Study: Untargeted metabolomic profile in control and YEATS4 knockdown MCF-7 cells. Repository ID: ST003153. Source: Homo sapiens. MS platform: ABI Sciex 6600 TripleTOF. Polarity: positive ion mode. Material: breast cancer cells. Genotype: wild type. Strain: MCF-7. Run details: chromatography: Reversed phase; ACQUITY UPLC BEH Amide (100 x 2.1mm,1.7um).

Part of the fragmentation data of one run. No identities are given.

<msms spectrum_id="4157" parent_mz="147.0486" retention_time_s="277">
<MZ>41.0425 44.0534 56.0504 64.9285 65.0396 67.0554 77.0399 78.0460 79.0211 84.0818 84.8918 85.0667 89.0395 91.0545 101.0437 103.0554 105.9589 119.0533</MZ>
<RelativeIntensity>44 22 67 167 541 44 89 22 22 432 22 44 22 999 22 89 44 302</RelativeIntensity>
</msms>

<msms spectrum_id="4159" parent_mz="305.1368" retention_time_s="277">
<MZ>95.0632 110.0733 112.0891 124.0797 150.0604 152.0762 156.0814 199.0920 200.0887 214.1043 226.1066 232.1180 243.1312 244.1161 261.1461 270.0992 288.1074 305.1358</MZ>
<RelativeIntensity>198 539 602 320 999 112 188 190 142 284 336 276 326 266 111 546 108 125</RelativeIntensity>
</msms>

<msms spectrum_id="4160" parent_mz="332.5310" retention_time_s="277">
<MZ>110.0733 112.0877 124.0766 126.0253 150.0621 156.0796 163.9780 199.0900 200.0887 214.1002 226.1129 232.1180 242.1024 243.1334 244.1227 270.0992 288.1098 288.9978</MZ>
<RelativeIntensity>380 390 184 999 984 325 237 398 229 389 307 410 235 342 238 676 199 958</RelativeIntensity>
</msms>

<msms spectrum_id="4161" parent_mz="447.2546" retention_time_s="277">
<MZ>57.0724 70.0691 71.0892 72.0821 85.1004 98.0599 107.0263 108.0143 112.0847 126.0253 149.0241 158.0982 175.1264 257.1733 273.1334 289.0002 429.2440 447.2574</MZ>
<RelativeIntensity>79 40 40 270 40 79 40 40 40 40 79 79 205 158 79 119 119 999</RelativeIntensity>
</msms>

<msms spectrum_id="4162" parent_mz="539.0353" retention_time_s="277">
<MZ>126.0285 163.9816 251.0351 289.0002 307.0118 414.0080 415.0151 447.2722</MZ>
<RelativeIntensity>24 195 24 572 36 999 24 24</RelativeIntensity>
</msms>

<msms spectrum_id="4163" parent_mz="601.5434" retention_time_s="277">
<MZ>105.0610 115.0530 161.0773 163.9816 174.8717 180.9109 185.0781 193.7739 197.2047 209.1385 258.1049 270.8666 288.9955 289.9639 301.2547 318.7823 414.0165 435.9904</MZ>
<RelativeIntensity>33 33 33 65 33 33 65 33 33 33 33 33 209 33 65 33 999 98</RelativeIntensity>
</msms>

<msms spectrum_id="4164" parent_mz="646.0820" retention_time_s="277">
<MZ>42.0233 91.1216 168.9205 174.8848 177.9741 212.9871 228.1717 251.0507 252.0515 256.2523 271.0308 358.8774 378.0618 379.0817 395.0456 396.0462 504.0740 586.0491</MZ>
<RelativeIntensity>272 136 136 136 136 136 136 272 136 136 136 136 272 272 999 814 272 409</RelativeIntensity>
</msms>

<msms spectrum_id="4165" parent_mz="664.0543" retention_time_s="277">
<MZ>136.0640 232.0923 288.9931 412.7479 414.0165 414.5085 428.0569 524.0807 539.0630</MZ>
<RelativeIntensity>30 30 30 30 999 30 30 45 30</RelativeIntensity>
</msms>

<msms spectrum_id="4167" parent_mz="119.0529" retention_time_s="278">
<MZ>44.9826 51.0234 55.0563 56.0588 57.0607 58.0630 59.0729 63.0266 65.0418 72.0892 73.0842 75.0228 75.9973 89.0434 91.0585 92.0657 101.0464 119.0547</MZ>
<RelativeIntensity>31 31 62 252 47 47 31 47 999 62 111 62 31 31 783 31 31 47</RelativeIntensity>
</msms>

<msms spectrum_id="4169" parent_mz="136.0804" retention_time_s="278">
<MZ>65.0406 77.0398 91.0572 94.0423 107.0509 119.0394</MZ>
<RelativeIntensity>219 34 999 29 206 33</RelativeIntensity>
</msms>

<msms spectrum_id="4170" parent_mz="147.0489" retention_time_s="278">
<MZ>41.0397 56.0514 64.9285 65.0395 67.0530 77.0410 84.0818 91.0572 103.0567 107.0524 119.0517</MZ>
<RelativeIntensity>27 75 34 410 20 34 386 999 20 27 261</RelativeIntensity>
</msms>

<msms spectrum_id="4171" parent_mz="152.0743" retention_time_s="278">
<MZ>44.0505 56.0514 57.0140 61.0112 62.0164 63.0087 65.0406 74.0219 79.0661 84.0844 91.0531 95.8953 96.0812 106.0688 107.0771 119.0578 134.0631 152.0743</MZ>
<RelativeIntensity>204 739 102 204 306 999 102 204 102 306 408 102 204 102 306 204 204 204</RelativeIntensity>
</msms>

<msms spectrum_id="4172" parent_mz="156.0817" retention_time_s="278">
<MZ>56.0514 56.9631 68.0475 72.9377 81.0478 82.0555 83.0617 93.0460 95.0631 110.0732</MZ>
<RelativeIntensity>131 58 77 58 97 189 531 433 172 999</RelativeIntensity>
</msms>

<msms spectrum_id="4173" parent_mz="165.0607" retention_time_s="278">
<MZ>53.0396 65.0395 67.0553 77.0398 83.0002 91.0558 95.0521 101.0125 103.0567 105.0479 109.0669 111.0070 119.0517 123.0454</MZ>
<RelativeIntensity>52 85 30 550 401 495 999 47 39 43 69 202 325 277</RelativeIntensity>
</msms>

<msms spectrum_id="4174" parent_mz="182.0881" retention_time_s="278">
<MZ>77.0398 91.0572 95.0521 107.0524 119.0532 123.0485 136.0802</MZ>
<RelativeIntensity>49 999 290 31 496 352 311</RelativeIntensity>
</msms>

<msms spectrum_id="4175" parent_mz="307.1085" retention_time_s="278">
<MZ>65.0406 77.0423 91.0572 95.0508 103.0567 107.0509 118.0708 119.0532 123.0470 136.0802 147.0473 165.0576 182.0847</MZ>
<RelativeIntensity>24 38 999 281 34 66 42 530 554 809 112 310 85</RelativeIntensity>
</msms>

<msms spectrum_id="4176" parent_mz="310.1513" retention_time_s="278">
<MZ>56.9663 91.0585 98.9790 101.0719 119.0547 123.0485 130.0564 136.0770 137.0821 147.0473 165.0576 168.0010 180.0687 182.0960 198.0818 234.1177 246.1138 254.1440</MZ>
<RelativeIntensity>122 122 183 122 183 122 183 999 183 244 699 183 122 183 122 122 122 122</RelativeIntensity>
</msms>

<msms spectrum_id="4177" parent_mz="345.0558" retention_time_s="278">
<MZ>56.9673 163.9742 181.9842 300.0263 345.0568</MZ>
<RelativeIntensity>42 999 47 110 52</RelativeIntensity>
</msms>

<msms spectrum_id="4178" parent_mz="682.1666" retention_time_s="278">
<MZ>42.0361 86.0950 120.0597 136.0802 158.1370 163.9742 181.9823 182.0885 251.0460 277.8802 300.0361 307.1076 345.0516 376.0639 387.9545 434.9109 501.0334 534.9592</MZ>
<RelativeIntensity>69 69 69 137 69 999 137 274 343 69 206 343 137 137 69 69 137 206</RelativeIntensity>
</msms>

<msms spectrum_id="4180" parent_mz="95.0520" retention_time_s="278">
<MZ>41.0406 42.0333 44.9807 49.0088 50.0125 51.0244 53.0386 54.0381 55.0198 55.9767 57.9292 58.9606 61.9844 65.0452 67.0565 72.0904 77.0410 95.0535</MZ>
<RelativeIntensity>140 47 40 40 47 342 94 40 47 47 40 40 40 47 94 47 999 94</RelativeIntensity>
</msms>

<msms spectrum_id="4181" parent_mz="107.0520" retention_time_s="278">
<MZ>40.9785 44.9901 46.0673 46.9058 47.9325 48.0698 48.9754 49.9857 51.0234 53.0386 53.9462 55.0198 58.0405 59.9826 61.8914 77.0423 79.0548 107.0480</MZ>
<RelativeIntensity>428 428 428 500 500 428 428 428 999 428 428 500 428 428 428 999 500 500</RelativeIntensity>
</msms>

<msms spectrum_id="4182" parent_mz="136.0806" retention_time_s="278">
<MZ>65.0406 77.0386 91.0558 107.0509 117.0605 119.0532</MZ>
<RelativeIntensity>215 47 999 175 26 50</RelativeIntensity>
</msms>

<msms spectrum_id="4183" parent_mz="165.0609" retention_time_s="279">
<MZ>53.0406 65.0406 67.0553 77.0398 81.0693 83.0002 91.0572 94.0423 95.0535 101.0097 103.0582 105.0451 109.0669 111.0085 119.0532 123.0485 124.0264</MZ>
<RelativeIntensity>71 125 31 598 32 444 524 26 999 43 48 47 59 170 328 324 21</RelativeIntensity>
</msms>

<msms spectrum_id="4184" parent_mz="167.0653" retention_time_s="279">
<MZ>77.0410 78.0447 80.0601 82.9989 84.9966 91.0585 92.0590 94.0777 95.0508 101.0125 103.0553 104.0607 111.0100 113.0060 119.0532 120.0859 121.0875 123.0485</MZ>
<RelativeIntensity>73 198 73 134 216 178 91 73 200 73 91 699 73 123 91 115 999 73</RelativeIntensity>
</msms>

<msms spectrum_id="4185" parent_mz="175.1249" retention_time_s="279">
<MZ>60.0567 68.0522 70.0667 72.0820 84.0444 88.0252 116.0742 121.0890 130.1028</MZ>
<RelativeIntensity>82 26 999 34 26 26 58 26 26</RelativeIntensity>
</msms>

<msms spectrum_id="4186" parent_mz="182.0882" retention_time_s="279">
<MZ>77.0410 91.0572 95.0521 107.0524 118.0693 119.0532 123.0485 136.0802</MZ>
<RelativeIntensity>62 999 339 31 22 494 341 307</RelativeIntensity>
</msms>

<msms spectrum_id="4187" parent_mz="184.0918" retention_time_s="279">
<MZ>77.0386 82.9989 91.0572 92.0590 93.0636 95.0508 97.0590 103.0567 107.0538 109.0669 111.0085 118.0677 119.0532 121.0581 123.0470 125.0505 136.0802 138.0860</MZ>
<RelativeIntensity>46 66 999 42 48 382 33 22 47 29 36 34 416 49 267 68 566 59</RelativeIntensity>
</msms>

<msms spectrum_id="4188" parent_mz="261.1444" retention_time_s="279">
<MZ>56.9641 81.9995 86.1015 96.0591 98.9776 99.9827 102.9712 112.0876 120.0582 133.0010 136.0835 147.0149 147.9878 174.0307 176.0481 202.0255 206.0181 220.0320</MZ>
<RelativeIntensity>337 135 135 135 463 202 135 135 135 337 202 337 270 337 202 202 999 270</RelativeIntensity>
</msms>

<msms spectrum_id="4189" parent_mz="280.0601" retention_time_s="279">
<MZ>56.9663 57.0724 81.9982 83.9761 98.9776 132.9994 147.0166 147.9878 149.0240 150.0310 172.0102 174.0270 176.0425 192.0385 202.0255 206.0262 220.0362 238.0411</MZ>
<RelativeIntensity>317 107 107 80 999 453 290 827 146 311 138 191 384 207 272 502 671 165</RelativeIntensity>
</msms>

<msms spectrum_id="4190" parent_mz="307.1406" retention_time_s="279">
<MZ>77.0423 91.0572 110.0702 111.0751 112.0920 119.0517 123.0470 136.0802 147.0490 150.0672 150.9534 152.0657 165.0594 182.0903 214.1082 228.1099 246.1270 272.1075</MZ>
<RelativeIntensity>38 38 51 38 64 141 151 999 229 51 85 102 707 116 51 64 51 75</RelativeIntensity>
</msms>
